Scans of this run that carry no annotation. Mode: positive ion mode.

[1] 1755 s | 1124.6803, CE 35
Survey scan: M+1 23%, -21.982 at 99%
1065.6886, 100 | 1066.6370, 98 | 1106.6753, 24 | 1105.6934, 21 | 994.5330, 7 | 995.6223, 7 | 1038.6384, 4 | 1037.6365, 4 | 1096.6875, 3 | 863.4623, 3 | 1095.6831, 3

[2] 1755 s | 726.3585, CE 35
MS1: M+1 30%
708.1177, 100 | 628.4341, 47 | 609.5098, 43 | 563.6188, 42 | 608.4937, 39 | 627.3771, 32 | 613.5331, 24 | 517.7446, 19 | 685.7352, 19 | 585.4120, 19 | 644.3932, 18 | 596.2353, 18 | 502.4393, 17 | 582.2260, 16 | 595.1895, 14 | 706.3270, 13 | 414.0368, 10 | 607.2226, 10 | 440.8109, 10 | 333.3360, 9 | 294.9468, 9 | 337.0720, 8 | 657.8995, 8 | 610.3284, 8 | 469.4080, 7 | 694.2220, 7 | 509.9604, 7 | 669.7714, 6

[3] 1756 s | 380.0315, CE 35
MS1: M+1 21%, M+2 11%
311.9236, 100

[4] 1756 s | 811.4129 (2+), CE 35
736.6832, 100 | 680.1773, 45 | 737.4628, 27 | 788.5911, 19 | 1165.5693, 15 | 681.0252, 14 | 1164.5955, 12 | 666.5687, 10 | 722.8340, 10 | 1065.4893, 7 | 794.0355, 7 | 787.8352, 7 | 1221.6969, 6 | 665.8477, 5 | 793.2780, 5 | 1222.6117, 5 | 1066.4954, 5 | 727.8406, 4 | 1166.5637, 4 | 994.4700, 4 | 995.4257, 3 | 723.4925, 3 | 1223.7056, 2 | 308.1803, 2 | 802.5165, 2

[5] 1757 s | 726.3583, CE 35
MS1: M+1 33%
627.5621, 100 | 613.4537, 55 | 628.2844, 37 | 614.5231, 35 | 435.8952, 35 | 684.0558, 30 | 707.3037, 29 | 708.8143, 29 | 608.3961, 26 | 609.3975, 22 | 520.3471, 21 | 624.2861, 20 | 632.3107, 19 | 695.4218, 18 | 276.9876, 18 | 515.6158, 17 | 334.1902, 16 | 400.2553, 16 | 446.9225, 16 | 596.4379, 15 | 549.7039, 15 | 465.4144, 14 | 297.0907, 13 | 591.2578, 12 | 569.6428, 12 | 584.3176, 12 | 536.1389, 10 | 593.8939, 10

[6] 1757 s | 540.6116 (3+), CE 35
223.0859, 100 | 522.9162, 80 | 505.4708, 65 | 478.9733, 63 | 314.5417, 54 | 379.0695, 51 | 360.0202, 48 | 386.3500, 44 | 460.2387, 37 | 493.0653, 36 | 433.4243, 36 | 411.0941, 29 | 399.1414, 24 | 472.5074, 24 | 378.3781, 20 | 237.2999, 18 | 387.1553, 17 | 508.5556, 17 | 512.3109, 17 | 253.2891, 17 | 470.0021, 14 | 736.1955, 11 | 259.0722, 8

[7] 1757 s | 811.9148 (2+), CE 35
736.9693, 100 | 680.2785, 39 | 1165.6187, 14 | 681.0850, 13 | 789.0164, 10 | 788.3192, 9 | 737.9282, 9 | 666.3161, 9 | 722.7975, 7 | 802.2228, 7 | 1164.5386, 7 | 793.6755, 7 | 1222.6267, 6 | 1066.4744, 6 | 1166.6643, 6 | 723.4634, 5 | 666.9955, 5 | 728.0406, 3 | 794.5563, 3 | 995.4885, 3 | 1221.6340, 3 | 1065.4584, 3 | 1223.5363, 3 | 1067.5219, 2 | 308.2674, 2

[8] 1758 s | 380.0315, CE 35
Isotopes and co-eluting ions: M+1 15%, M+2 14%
311.9002, 100

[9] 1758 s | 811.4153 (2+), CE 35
736.6790, 100 | 680.1693, 51 | 737.4153, 26 | 788.1402, 17 | 1165.5520, 17 | 666.2792, 14 | 793.7394, 13 | 1164.6028, 12 | 681.0093, 11 | 723.1389, 11 | 1066.4753, 8 | 1222.6624, 8 | 728.1166, 6 | 1065.4619, 6 | 1166.6429, 6 | 1221.7361, 6 | 722.3750, 6 | 788.8256, 4 | 801.7039, 4 | 994.3995, 3 | 1223.6470, 3 | 995.4941, 3 | 308.1936, 3 | 738.0505, 2 | 538.3564, 2 | 789.4875, 2 | 456.2321, 2

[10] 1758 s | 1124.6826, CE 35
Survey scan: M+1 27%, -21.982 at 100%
1066.6196, 100 | 1065.6378, 81 | 1106.6288, 24 | 1105.6301, 18 | 995.5593, 7 | 994.5582, 7 | 1096.6066, 3 | 1038.6342, 3 | 1095.6697, 3 | 1037.6523, 2 | 898.6307, 2

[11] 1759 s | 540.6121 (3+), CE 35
440.3263, 100 | 522.4505, 72 | 410.9785, 71 | 460.2584, 60 | 253.9817, 57 | 736.3636, 56 | 377.1436, 53 | 471.3980, 52 | 385.3195, 51 | 485.1682, 51 | 405.1390, 41 | 422.2021, 41 | 495.1720, 40 | 356.2252, 39 | 679.9562, 38 | 424.3600, 37 | 392.2559, 32 | 259.2301, 24 | 481.3072, 19 | 315.4696, 17 | 523.2619, 13 | 368.7965, 11

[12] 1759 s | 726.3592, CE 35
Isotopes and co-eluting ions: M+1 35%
609.4082, 100 | 627.4332, 86 | 613.5339, 63 | 628.4160, 57 | 564.2391, 37 | 696.8111, 36 | 708.6060, 35 | 694.3962, 30 | 414.4514, 23 | 371.1158, 15 | 511.0556, 15 | 689.5881, 14 | 472.8783, 13 | 464.3128, 13 | 707.4155, 12 | 680.4792, 12 | 685.7000, 11 | 429.2430, 11 | 446.1804, 10 | 596.0987, 10 | 228.9544, 9 | 492.4739, 9 | 634.2505, 9 | 567.1083, 8 | 580.2466, 8 | 546.2125, 7 | 531.3657, 5 | 279.2290, 5

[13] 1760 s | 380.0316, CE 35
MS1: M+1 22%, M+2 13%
311.9318, 100

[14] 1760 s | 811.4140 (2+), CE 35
736.6293, 100 | 680.0889, 50 | 737.5031, 18 | 788.0581, 18 | 1164.4977, 14 | 1165.5085, 12 | 723.0898, 9 | 722.4188, 8 | 681.0765, 7 | 1065.4583, 6 | 793.1898, 6 | 666.4605, 6 | 665.7763, 6 | 788.7836, 6 | 1221.6597, 5 | 793.9785, 5 | 1222.5955, 5 | 1066.5541, 5 | 802.1791, 4 | 1166.5139, 4 | 994.4678, 3 | 308.2095, 3 | 727.7854, 3 | 728.5363, 2 | 1223.6886, 2 | 456.2587, 2

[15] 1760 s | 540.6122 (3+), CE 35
341.0847, 100 | 523.4465, 86 | 522.3173, 83 | 384.5447, 58 | 484.4670, 55 | 406.6977, 45 | 467.3188, 44 | 496.9835, 42 | 499.3992, 41 | 1163.7098, 37 | 414.3680, 37 | 472.0187, 34 | 483.4037, 33 | 378.2880, 32 | 643.4731, 32 | 412.3477, 31 | 201.3792, 30 | 517.5056, 27 | 447.8503, 26 | 209.4102, 21 | 410.7794, 21 | 441.2083, 19 | 177.2394, 19 | 512.4437, 18 | 202.2499, 12 | 736.2320, 10 | 458.1481, 8

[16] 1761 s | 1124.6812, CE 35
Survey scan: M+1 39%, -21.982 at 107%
1066.6484, 100 | 1065.6876, 98 | 1106.6345, 27 | 1105.6138, 23 | 994.5260, 7 | 995.7058, 7 | 1038.6511, 4 | 1096.6836, 4 | 1095.6479, 3 | 1037.6655, 3 | 863.4387, 2 | 1062.7107, 2 | 898.5811, 2

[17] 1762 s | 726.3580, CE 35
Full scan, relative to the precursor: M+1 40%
627.3679, 100 | 707.5039, 69 | 613.5482, 42 | 609.2803, 42 | 680.8810, 32 | 708.3554, 29 | 295.3253, 27 | 628.5839, 25 | 334.0306, 24 | 371.4052, 24 | 679.1352, 22 | 415.5027, 20 | 695.4432, 19 | 633.4943, 19 | 692.4719, 18 | 606.0981, 18 | 646.4634, 17 | 596.0957, 16 | 657.6744, 16 | 282.2449, 15 | 508.4011, 15 | 675.5732, 14 | 460.2010, 14 | 691.3731, 14 | 709.7361, 13 | 608.3047, 13 | 417.2072, 12 | 502.7440, 11

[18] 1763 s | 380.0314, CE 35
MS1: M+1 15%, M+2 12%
311.9869, 100

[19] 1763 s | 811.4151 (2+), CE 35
736.6569, 100 | 680.1542, 51 | 737.4210, 21 | 788.4827, 18 | 1164.5186, 17 | 666.1992, 15 | 1165.5540, 14 | 680.9416, 11 | 723.0994, 10 | 1066.4821, 7 | 801.7946, 7 | 1065.4402, 6 | 1221.5123, 6 | 793.1625, 6 | 793.9621, 6 | 722.3325, 6 | 1222.6327, 5 | 787.8701, 4 | 727.7924, 4 | 738.0256, 4 | 995.4433, 4 | 1166.5522, 4 | 994.3515, 3 | 1067.5439, 2 | 1223.5468, 2 | 728.5534, 2 | 679.5285, 2 | 667.1094, 2

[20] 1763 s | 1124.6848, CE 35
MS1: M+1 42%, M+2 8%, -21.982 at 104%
1065.6724, 100 | 1066.6418, 95 | 1106.6394, 28 | 1105.6420, 21 | 994.7628, 7 | 995.6797, 7 | 1038.6726, 4 | 1037.6860, 4 | 1095.5901, 4 | 1096.6809, 3 | 863.5443, 3

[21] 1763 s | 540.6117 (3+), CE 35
509.6441, 100 | 245.1378, 96 | 872.4922, 93 | 411.4784, 84 | 455.4995, 71 | 496.0700, 71 | 467.4378, 64 | 442.2991, 53 | 448.6826, 51 | 304.1890, 42 | 239.2717, 40 | 181.3430, 37 | 401.2376, 33 | 377.5114, 32 | 327.4781, 31 | 523.3501, 31 | 558.4327, 29 | 178.2988, 26 | 329.0833, 26 | 368.2646, 24 | 471.8569, 23 | 285.0714, 17 | 504.2861, 17 | 254.9719, 15 | 429.5910, 15 | 217.4046, 10 | 369.0894, 10

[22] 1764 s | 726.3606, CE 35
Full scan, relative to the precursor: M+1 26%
627.3574, 100 | 628.2534, 41 | 609.2597, 36 | 613.3648, 33 | 708.2017, 28 | 534.4572, 26 | 707.0291, 25 | 571.2918, 15 | 332.4065, 14 | 444.2254, 14 | 706.1718, 13 | 651.7275, 13 | 664.5956, 12 | 567.1900, 11 | 596.3145, 11 | 564.4608, 11 | 478.2537, 9 | 342.2333, 8 | 569.3197, 8 | 609.9442, 7 | 695.1370, 7 | 403.3488, 6 | 636.4582, 6 | 612.4582, 6 | 669.1974, 5 | 383.2436, 5 | 498.2280, 5 | 240.0739, 5

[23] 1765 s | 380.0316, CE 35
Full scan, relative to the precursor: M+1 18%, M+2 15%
311.9756, 100

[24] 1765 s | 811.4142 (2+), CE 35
736.6016, 100 | 680.1076, 48 | 737.4559, 20 | 788.1733, 20 | 1165.5486, 13 | 1164.5557, 13 | 666.5448, 9 | 723.1143, 9 | 680.9620, 8 | 1065.5203, 7 | 788.9362, 6 | 793.6465, 6 | 722.3706, 6 | 1221.5010, 6 | 801.7227, 6 | 665.7929, 6 | 1066.5244, 5 | 1222.5640, 5 | 994.4072, 5 | 1166.5542, 4 | 727.7786, 4 | 728.4902, 3 | 792.8171, 3 | 308.2230, 3 | 456.2047, 3 | 538.3347, 2

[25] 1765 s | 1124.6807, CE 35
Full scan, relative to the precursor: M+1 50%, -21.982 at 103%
1066.6281, 100 | 1065.6555, 68 | 1106.6497, 23 | 1105.6411, 14 | 995.7061, 7 | 994.5972, 5 | 1096.7086, 4 | 1038.6274, 4 | 1095.8121, 3 | 1062.8047, 2

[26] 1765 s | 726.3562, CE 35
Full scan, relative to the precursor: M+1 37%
609.1094, 100 | 613.3737, 97 | 627.5294, 74 | 707.8124, 49 | 628.3149, 41 | 564.4711, 39 | 596.5071, 22 | 708.5739, 19 | 563.5192, 18 | 504.4495, 17 | 646.2955, 17 | 599.1754, 15 | 694.4260, 15 | 553.8417, 13 | 698.9256, 12 | 542.4975, 11 | 510.0209, 10 | 614.4103, 10 | 636.0718, 10 | 706.7690, 9 | 604.6910, 8 | 383.3474, 8 | 495.2220, 8 | 585.2510, 7 | 689.1962, 7 | 648.4425, 7 | 264.2314, 7 | 448.3596, 6

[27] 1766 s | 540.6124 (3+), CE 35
736.9606, 100 | 736.3259, 63 | 491.3696, 16 | 522.4568, 13 | 529.4205, 12 | 525.6693, 11 | 443.4495, 8 | 680.4501, 8 | 583.2964, 8 | 510.0001, 5 | 405.2587, 4 | 420.7664, 4 | 574.3492, 4 | 527.7614, 4 | 1066.4891, 4 | 555.4189, 4 | 327.3488, 4 | 481.9694, 4 | 455.9597, 3 | 273.3836, 3 | 393.3345, 3 | 532.3482, 3 | 407.4744, 3 | 524.8518, 3 | 493.1248, 3 | 452.5702, 3 | 937.6213, 2 | 195.2480, 2

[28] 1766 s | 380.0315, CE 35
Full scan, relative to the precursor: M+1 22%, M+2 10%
311.9483, 100

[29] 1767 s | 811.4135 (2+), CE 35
736.6270, 100 | 680.4847, 34 | 679.8138, 25 | 737.4973, 24 | 788.5557, 18 | 666.1899, 14 | 1164.5540, 13 | 1165.5265, 12 | 722.6871, 11 | 787.8118, 8 | 1065.4404, 7 | 1222.6064, 6 | 793.2170, 6 | 801.8063, 6 | 793.8541, 5 | 1066.4730, 5 | 1221.7170, 5 | 728.0326, 5 | 994.5134, 4 | 667.0067, 4 | 1166.4695, 4 | 723.6451, 3 | 308.3369, 3 | 1223.6396, 2 | 681.4484, 2 | 456.3013, 2

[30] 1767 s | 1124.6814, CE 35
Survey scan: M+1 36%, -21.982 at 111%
1066.6353, 100 | 1065.6274, 83 | 1106.6541, 25 | 1105.6875, 18 | 995.5995, 7 | 994.5736, 5 | 1038.6101, 5 | 1096.6792, 4 | 1095.6437, 3 | 1037.6113, 3 | 863.5358, 2 | 898.6532, 2

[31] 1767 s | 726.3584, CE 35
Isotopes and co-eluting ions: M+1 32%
609.2795, 100 | 627.2191, 72 | 324.3616, 40 | 608.1650, 40 | 665.9894, 29 | 707.7846, 24 | 613.4360, 21 | 628.0713, 20 | 564.4428, 19 | 556.9884, 19 | 625.1267, 15 | 709.1738, 15 | 540.7512, 14 | 483.1555, 13 | 529.2231, 12 | 417.1349, 12 | 522.7061, 11 | 679.0817, 11 | 645.4791, 10 | 663.3354, 10 | 697.2005, 9 | 289.3596, 9 | 585.3965, 8 | 629.7783, 8 | 267.1743, 8 | 622.6634, 7 | 225.1243, 7 | 334.3599, 7

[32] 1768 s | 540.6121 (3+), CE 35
366.0605, 100 | 396.3873, 75 | 480.6370, 67 | 401.2139, 56 | 511.2032, 56 | 431.3776, 47 | 393.3281, 46 | 505.5294, 35 | 420.8778, 29 | 408.5697, 27 | 523.0305, 24 | 428.0699, 23 | 283.3109, 18 | 512.1606, 15 | 404.7328, 14 | 522.1848, 11 | 243.0921, 11 | 399.3843, 10 | 496.2831, 9 | 177.1711, 9 | 482.5078, 7 | 454.3361, 6

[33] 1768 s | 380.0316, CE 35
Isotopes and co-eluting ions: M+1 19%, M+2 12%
311.9496, 100

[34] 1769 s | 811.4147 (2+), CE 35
736.3926, 100 | 737.0419, 90 | 680.0753, 75 | 788.1289, 31 | 1164.5463, 28 | 666.1436, 21 | 722.6234, 18 | 1165.5945, 17 | 680.9724, 15 | 793.5414, 13 | 1065.4706, 12 | 1221.6202, 11 | 727.8669, 9 | 789.0475, 9 | 1066.5381, 9 | 801.7631, 8 | 1222.6538, 7 | 994.5478, 6 | 723.4723, 5 | 738.0615, 5 | 308.2031, 5 | 1166.6216, 5 | 995.4749, 4 | 792.7930, 4 | 456.1873, 4 | 538.2900, 3 | 666.9927, 3 | 1358.6412, 3

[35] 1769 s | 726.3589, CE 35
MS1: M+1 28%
627.3989, 100 | 628.6005, 50 | 708.1788, 38 | 595.7620, 36 | 609.3793, 31 | 564.2000, 28 | 670.8969, 26 | 645.6810, 26 | 710.3289, 24 | 707.4770, 22 | 662.5702, 17 | 385.1578, 17 | 474.7324, 16 | 673.1981, 16 | 680.2955, 16 | 709.1021, 15 | 483.2097, 14 | 654.1221, 12 | 614.4741, 11 | 624.3812, 11 | 574.8626, 11 | 618.4789, 11 | 449.3570, 11 | 581.6831, 10 | 613.5618, 9 | 477.2472, 9 | 420.1332, 8 | 332.9402, 8

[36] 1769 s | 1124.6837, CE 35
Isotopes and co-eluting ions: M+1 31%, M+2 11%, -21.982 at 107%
1065.7037, 100 | 1066.6282, 98 | 1106.6479, 25 | 1105.7268, 23 | 994.6328, 9 | 995.6365, 6 | 1038.7343, 5 | 1037.6384, 4 | 1096.6393, 4 | 1095.6548, 3 | 863.5126, 3 | 864.4847, 2

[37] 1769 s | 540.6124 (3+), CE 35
474.9434, 100 | 523.0522, 91 | 442.3113, 78 | 379.9077, 65 | 466.5771, 63 | 327.3654, 40 | 736.4155, 38 | 670.9163, 33 | 318.3871, 32 | 369.4946, 31 | 481.3182, 27 | 494.2994, 26 | 461.1660, 26 | 331.2844, 23 | 359.0001, 21 | 440.2117, 15 | 462.0459, 13 | 458.0021, 8 | 272.5873, 7 | 524.3570, 7 | 266.9644, 7 | 450.1650, 6

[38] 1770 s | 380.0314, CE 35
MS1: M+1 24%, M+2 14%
311.9740, 100

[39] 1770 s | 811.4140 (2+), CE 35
736.6186, 100 | 680.1078, 47 | 788.1342, 18 | 737.4681, 17 | 1164.5300, 16 | 722.6346, 11 | 680.9564, 11 | 1165.5864, 10 | 666.5167, 8 | 793.2017, 8 | 1065.5002, 8 | 665.7903, 6 | 1222.6331, 6 | 1221.5774, 6 | 1066.5126, 5 | 793.9776, 5 | 801.7786, 4 | 788.9301, 4 | 994.5208, 4 | 1166.5579, 4 | 723.4305, 3 | 727.7550, 3 | 308.2759, 3 | 995.4780, 3 | 456.1600, 2

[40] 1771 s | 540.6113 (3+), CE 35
523.2440, 100 | 510.0408, 57 | 512.3691, 53 | 455.4006, 41 | 522.4918, 41 | 483.4749, 40 | 476.0389, 35 | 482.3268, 33 | 736.4931, 25 | 773.4129, 22 | 1222.6019, 22 | 378.0847, 19 | 811.3590, 18 | 532.2443, 18 | 172.2909, 17 | 625.9509, 14 | 327.2869, 11 | 444.3606, 8 | 227.2583, 8 | 328.0801, 7 | 429.2789, 5

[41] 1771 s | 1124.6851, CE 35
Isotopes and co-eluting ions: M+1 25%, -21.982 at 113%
1066.6477, 100 | 1065.6486, 50 | 1106.7145, 23 | 1105.7747, 12 | 995.6462, 7 | 1096.6472, 4 | 994.5759, 4 | 1038.7336, 3 | 1067.6240, 2

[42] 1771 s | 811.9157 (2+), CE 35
736.8442, 100 | 680.5560, 44 | 737.5816, 36 | 788.5536, 22 | 1165.5674, 20 | 723.0296, 18 | 679.9381, 15 | 666.1779, 11 | 794.0893, 9 | 728.1363, 8 | 802.2410, 7 | 1164.4622, 7 | 1166.5751, 7 | 1222.6342, 7 | 1066.5635, 6 | 667.0670, 6 | 681.4294, 5 | 1065.6183, 4 | 995.5436, 4 | 793.3173, 4 | 1221.6123, 4 | 1223.5883, 3 | 994.5595, 3 | 308.3291, 3 | 1067.5435, 2 | 789.4774, 2

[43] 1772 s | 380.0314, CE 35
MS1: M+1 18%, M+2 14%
311.9436, 100

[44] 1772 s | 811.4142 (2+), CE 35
737.0258, 100 | 736.2995, 76 | 680.5020, 44 | 679.8751, 32 | 788.1287, 25 | 1164.5341, 23 | 722.6628, 20 | 666.1227, 16 | 1165.5181, 15 | 793.2175, 11 | 1222.6147, 9 | 1065.4840, 9 | 1221.5562, 9 | 666.8773, 7 | 728.1303, 7 | 1066.5291, 7 | 788.9417, 7 | 793.9672, 7 | 994.4624, 6 | 1166.6953, 5 | 802.1658, 5 | 801.4479, 5 | 308.2141, 4 | 456.1776, 4 | 995.4792, 4 | 723.5579, 4 | 738.0153, 4 | 1223.5648, 4

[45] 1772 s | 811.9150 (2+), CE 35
736.8154, 100 | 737.5126, 61 | 680.2701, 46 | 788.6361, 29 | 681.0449, 28 | 1165.5750, 20 | 722.8890, 15 | 666.6077, 13 | 793.7047, 12 | 1166.6021, 12 | 1066.5479, 10 | 802.1738, 9 | 723.5906, 8 | 1222.5808, 8 | 1164.4531, 7 | 728.5085, 5 | 1065.5017, 5 | 1067.6340, 5 | 1223.6061, 5 | 665.9966, 4 | 995.4415, 4 | 308.1443, 4 | 794.4413, 4 | 789.5842, 3 | 994.4456, 3 | 1221.5439, 3 | 727.7609, 3 | 671.6416, 3

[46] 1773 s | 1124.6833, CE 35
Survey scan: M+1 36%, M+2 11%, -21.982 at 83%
1065.6692, 100 | 1066.6439, 91 | 1106.6488, 24 | 1105.6758, 24 | 994.5686, 7 | 995.5660, 6 | 1095.6405, 4 | 1037.6272, 4 | 1096.8176, 4 | 1038.6821, 3 | 864.5436, 2 | 863.4769, 2

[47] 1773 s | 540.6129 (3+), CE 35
522.2589, 100 | 481.1293, 45 | 349.4836, 26 | 377.6212, 25 | 497.4966, 21 | 488.7505, 21 | 483.0129, 21 | 511.2338, 19 | 493.3093, 16 | 736.4208, 16 | 505.8113, 15 | 409.8885, 14 | 438.9533, 14 | 245.3540, 14 | 372.7286, 14 | 429.6354, 12 | 303.8062, 12 | 431.1270, 11 | 494.5466, 11 | 434.4235, 9 | 314.2100, 8 | 383.1790, 7 | 476.0804, 7 | 523.0467, 7 | 228.9661, 7 | 346.3343, 7 | 484.5773, 6 | 461.6274, 6

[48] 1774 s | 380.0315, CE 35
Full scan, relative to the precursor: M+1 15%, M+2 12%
311.9593, 100

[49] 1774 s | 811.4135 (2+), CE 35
736.9985, 100 | 736.3632, 63 | 680.5071, 49 | 679.7816, 30 | 788.1741, 26 | 1164.5762, 20 | 666.1172, 18 | 1165.6254, 17 | 722.6890, 15 | 793.2518, 10 | 1065.5682, 9 | 1222.6541, 7 | 1066.5028, 7 | 723.4643, 7 | 1221.5724, 7 | 727.7532, 6 | 794.0798, 6 | 788.9070, 6 | 801.9860, 5 | 994.4391, 5 | 1166.6877, 4 | 681.4410, 4 | 456.1381, 3 | 780.4757, 3 | 737.9945, 3 | 538.3113, 3 | 671.7371, 3 | 308.2839, 3

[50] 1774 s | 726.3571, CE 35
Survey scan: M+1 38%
609.3328, 100 | 627.4631, 99 | 628.2466, 89 | 707.4628, 41 | 564.0762, 30 | 292.2396, 25 | 680.3074, 23 | 371.4172, 22 | 694.8152, 22 | 355.2923, 22 | 608.3156, 21 | 607.1562, 19 | 550.2074, 19 | 549.3951, 17 | 614.3201, 16 | 509.9766, 15 | 667.6534, 15 | 595.9729, 14 | 650.4415, 11 | 673.2489, 11 | 663.4615, 10 | 652.9520, 10 | 417.2717, 9 | 469.3087, 8 | 437.3091, 8 | 708.4626, 7 | 503.9081, 7 | 214.8857, 7

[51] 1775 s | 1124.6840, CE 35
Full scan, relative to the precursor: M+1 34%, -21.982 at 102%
1066.6548, 100 | 1065.6755, 100 | 1105.6611, 25 | 1106.6775, 25 | 995.6952, 8 | 994.6259, 7 | 1096.6313, 5 | 1038.6660, 4 | 1037.6418, 4 | 1095.6376, 4 | 898.5197, 2

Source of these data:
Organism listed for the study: Brassica oleracea var. capitata
MS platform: LTQ-FT (Thermo Fisher Scientific)
This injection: organism: Brassica oleracea var. capitata; cultivar: Kanroku; tissue: leaf
Dataset: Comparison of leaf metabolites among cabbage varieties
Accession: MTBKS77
